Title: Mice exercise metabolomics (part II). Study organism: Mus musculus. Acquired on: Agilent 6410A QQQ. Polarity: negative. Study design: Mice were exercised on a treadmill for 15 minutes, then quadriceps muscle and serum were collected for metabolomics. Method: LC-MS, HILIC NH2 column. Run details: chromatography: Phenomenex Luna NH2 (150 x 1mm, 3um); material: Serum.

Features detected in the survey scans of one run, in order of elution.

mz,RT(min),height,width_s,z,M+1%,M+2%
428.340,2.05,1.6e3,23,-,-,-
413.342,2.05,1.5e3,14,-,-,-
620.595,2.05,1.4e3,12,1,50,-
416.301,2.05,1.4e3,18,-,-,-
578.325,2.05,1.2e3,5,-,-,-
431.179,2.05,1.1e3,13,-,-,-
475.232,2.05,9.2e2,20,-,-,-
328.238,2.05,8.9e2,11,-,-,-
265.110,2.07,1.4e3,10,-,-,-
811.679,2.07,1.1e3,4,-,-,-
351.309,2.08,1.0e3,17,-,-,-
531.303,2.08,9.6e2,10,-,-,-
777.531,2.08,8.9e2,4,-,-,-
165.074,2.10,1.1e3,14,-,-,-
258.074,2.10,9.7e2,11,-,-,-
263.117,2.10,9.6e2,24,-,-,-
459.217,2.10,8.9e2,12,-,-,-
195.811,2.12,2.4e3,14,-,-,-
603.309,2.13,1.0e3,31,-,-,-
285.100,2.15,1.3e3,10,-,-,-
197.808,2.17,2.4e3,26,-,-,-
141.017,2.17,1.2e3,20,-,-,-
123.012,2.17,1.1e3,24,-,-,-
297.049,2.17,8.8e2,19,-,-,-
199.806,2.18,1.2e3,38,-,-,-
249.039,2.20,1.5e3,12,-,-,-
241.083,2.20,1.2e3,13,-,-,-
165.042,2.22,1.9e3,26,-,-,-
265.112,2.23,1.2e3,13,-,-,-
277.123,2.23,9.0e2,28,-,-,-
338.339,2.27,1.3e3,13,-,-,-
205.109,2.27,1.0e3,18,-,-,-
239.061,2.28,2.5e3,31,-,-,-
313.083,2.28,1.9e3,15,-,-,-
675.509,2.28,9.6e2,9,-,-,-
229.049,2.30,1.5e3,9,-,-,-
195.808,2.30,1.3e3,8,-,-,-
388.295,2.30,1.1e3,23,-,-,-
422.147,2.30,8.9e2,48,-,-,-
223.030,2.32,1.9e3,24,-,-,-
122.043,2.32,1.0e3,24,-,-,-
261.058,2.32,1.0e3,22,-,-,-
163.064,2.32,8.8e2,6,-,-,-
334.308,2.33,1.0e3,9,-,-,-
845.571,2.35,2.1e3,16,-,-,-
423.142,2.35,1.3e3,39,-,-,-
819.563,2.37,3.6e3,10,-,-,-
421.143,2.37,3.6e3,38,-,-,-
248.973,2.37,1.7e3,11,-,-,-
249.035,2.37,1.2e3,11,-,-,-
313.090,2.38,1.2e3,7,-,-,-
675.494,2.38,1.0e3,9,-,-,-
386.820,2.38,1.0e3,37,-,-,-
211.133,2.40,1.7e3,9,-,-,-
449.174,2.40,1.1e3,39,1,32,49
352.857,2.40,9.2e2,34,-,-,-
247.041,2.42,2.7e3,20,-,-,-
129.092,2.42,1.4e3,30,-,-,-
116.929,2.42,1.1e3,8,-,-,-
1031.984,2.42,9.5e2,20,-,-,-
144.058,2.42,9.5e2,6,-,-,-
982.992,2.43,3.7e3,16,1,23,-
143.108,2.43,2.6e3,24,-,-,-
1033.988,2.43,1.9e3,31,-,-,-
855.979,2.43,1.3e3,18,-,-,-
727.994,2.43,1.3e3,16,-,-,-
195.811,2.43,1.2e3,12,-,-,-
390.821,2.43,1.2e3,16,-,-,-
115.076,2.45,2.3e3,29,-,-,-
134.895,2.45,1.2e3,17,-,-,-
388.820,2.45,1.2e3,34,-,-,-
487.378,2.47,2.6e3,5,-,-,-
236.180,2.47,2.1e3,8,-,-,-
271.158,2.48,1.4e3,5,-,-,-
373.305,2.48,1.2e3,14,-,-,-
1031.975,2.48,1.1e3,22,-,-,-
826.553,2.50,4.4e3,5,1,54,-
824.547,2.50,3.1e3,7,1,43,-
824.651,2.50,2.5e3,5,-,-,-
626.558,2.50,1.4e3,4,-,-,-
647.456,2.50,1.2e3,4,-,-,-
806.989,2.50,1.2e3,48,-,-,-
606.324,2.50,9.6e2,4,-,-,-
480.308,2.52,4.4e3,6,1,40,-
552.320,2.52,3.7e3,4,1,37,-
878.588,2.52,3.2e3,5,1,63,70
810.676,2.52,2.7e3,4,-,-,-
737.533,2.52,2.6e3,5,-,-,-
584.358,2.52,2.4e3,4,1,41,-
832.602,2.52,2.3e3,5,1,69,-
409.235,2.52,2.2e3,6,-,-,-
876.585,2.52,1.7e3,4,-,-,-
528.296,2.52,1.5e3,7,-,-,-
860.637,2.52,1.3e3,5,1,60,-
560.330,2.52,1.3e3,6,-,-,-
644.500,2.52,1.0e3,5,-,-,-
508.338,2.52,9.7e2,6,-,-,-
568.362,2.52,9.2e2,4,-,-,-
437.262,2.52,9.1e2,5,-,-,-
800.552,2.53,3.5e3,9,1,49,-
835.620,2.53,2.2e3,7,-,-,-
241.083,2.57,1.6e3,15,-,-,-
783.512,2.57,1.2e3,6,-,-,-
758.511,2.58,3.8e3,5,-,-,-
134.049,2.58,1.1e3,6,-,-,-
732.501,2.60,2.9e3,6,1,45,-
807.549,2.60,1.9e3,4,-,-,-
754.563,2.60,1.5e3,7,-,-,-
329.245,2.60,9.2e2,9,-,-,-
712.501,2.62,2.0e3,6,1,51,-
277.061,2.62,1.7e3,26,-,-,-
690.507,2.62,1.6e3,7,1,40,-
822.522,2.62,1.6e3,9,-,-,-
672.498,2.62,1.4e3,7,1,38,-
686.492,2.62,1.0e3,8,-,-,-
688.494,2.63,2.3e3,8,1,46,-
674.509,2.63,1.2e3,8,-,-,-
845.600,2.67,1.3e3,9,-,-,-
850.543,2.67,1.2e3,10,-,-,-
834.613,2.67,9.3e2,4,-,-,-
1031.978,2.67,8.8e2,32,-,-,-
604.314,2.68,1.2e3,15,-,-,-
261.055,2.70,1.8e3,8,-,-,-
556.324,2.70,1.5e3,20,1,41,-
544.964,2.70,9.8e2,7,-,-,-
208.071,2.72,2.3e3,16,-,-,-
154.947,2.72,1.9e3,58,-,-,-
263.050,2.72,1.6e3,20,-,-,-
532.301,2.73,1.3e3,20,-,-,-
794.948,2.73,1.1e3,20,-,-,-
172.959,2.75,3.6e3,58,-,-,-
848.520,2.77,1.7e3,13,-,-,-
697.488,2.77,1.1e3,6,-,-,-
802.578,2.78,1.6e3,14,-,-,-
263.114,2.78,1.4e3,9,-,-,-
498.932,2.78,1.0e3,5,-,-,-
670.461,2.78,9.7e2,8,-,-,-
653.472,2.80,1.6e3,7,1,56,-
702.531,2.80,1.4e3,10,-,-,-
800.573,2.80,1.1e3,12,-,-,-
867.537,2.82,3.8e3,4,-,-,-
112.052,2.82,3.1e3,20,-,-,-
778.582,2.82,2.8e3,10,-,-,-
735.574,2.82,2.7e3,9,1,51,-
761.579,2.82,2.5e3,6,-,-,-
801.578,2.82,1.9e3,22,-,-,-
694.958,2.82,1.3e3,53,-,-,-
199.171,2.82,1.3e3,22,-,-,-
759.548,2.82,1.2e3,13,-,-,-
444.976,2.82,9.2e2,8,-,-,-
489.279,2.83,3.7e3,11,1,36,-
751.573,2.83,3.6e3,10,-,-,-
805.611,2.83,2.8e3,10,1,65,55
868.560,2.83,2.2e3,7,1,69,-
709.562,2.85,3.1e3,10,1,58,-
843.550,2.85,3.0e3,13,1,69,-
803.600,2.85,2.5e3,8,-,-,-
171.139,2.85,2.4e3,51,-,-,-
699.504,2.85,2.1e3,8,-,-,-
823.586,2.85,1.8e3,7,-,-,-
861.585,2.85,1.8e3,8,1,75,68
799.576,2.85,1.8e3,11,-,-,-
227.202,2.85,1.7e3,41,-,-,-
813.564,2.85,1.4e3,12,-,-,-
695.536,2.85,1.2e3,4,-,-,-
227.069,2.85,1.2e3,21,-,-,-
209.069,2.85,1.1e3,56,-,-,-
828.599,2.85,1.1e3,7,-,-,-
808.608,2.85,9.5e2,10,-,-,-
815.574,2.87,2.1e3,15,-,-,-
675.497,2.87,1.1e3,10,1,61,-
330.980,2.87,1.0e3,22,-,-,-
235.182,2.88,2.5e3,31,-,-,-
796.545,2.88,2.0e3,6,-,-,-
644.960,2.88,1.4e3,52,-,-,-
869.573,2.88,1.1e3,35,-,-,-
254.097,2.88,9.7e2,22,-,-,-
781.596,2.90,1.5e3,4,-,-,-
681.526,2.90,1.4e3,9,-,-,-
594.963,2.90,1.3e3,45,-,-,-
798.566,2.90,1.1e3,10,-,-,-
213.127,2.90,1.0e3,31,-,-,-
231.044,2.92,1.3e3,29,-,-,-
287.162,2.93,2.0e3,35,-,-,-
263.117,2.93,1.8e3,40,-,-,-
528.308,2.93,1.6e3,9,1,34,-
868.571,2.93,1.4e3,32,-,-,-
229.049,2.95,3.2e3,34,-,-,-
538.268,2.95,1.4e3,8,1,41,-
111.021,2.95,9.9e2,13,-,-,-
450.301,2.95,8.7e2,4,-,-,-
327.233,2.97,2.8e3,9,-,-,-
584.238,2.97,2.0e3,7,1,32,-
263.052,2.97,1.2e3,6,-,-,-
177.042,2.97,9.8e2,11,-,-,-
582.238,2.98,3.8e3,8,-,-,-
437.285,2.98,3.3e3,6,1,21,-
715.498,3.00,3.5e3,10,1,56,-
799.557,3.00,2.3e3,10,1,52,-
798.548,3.00,1.8e3,14,-,-,-
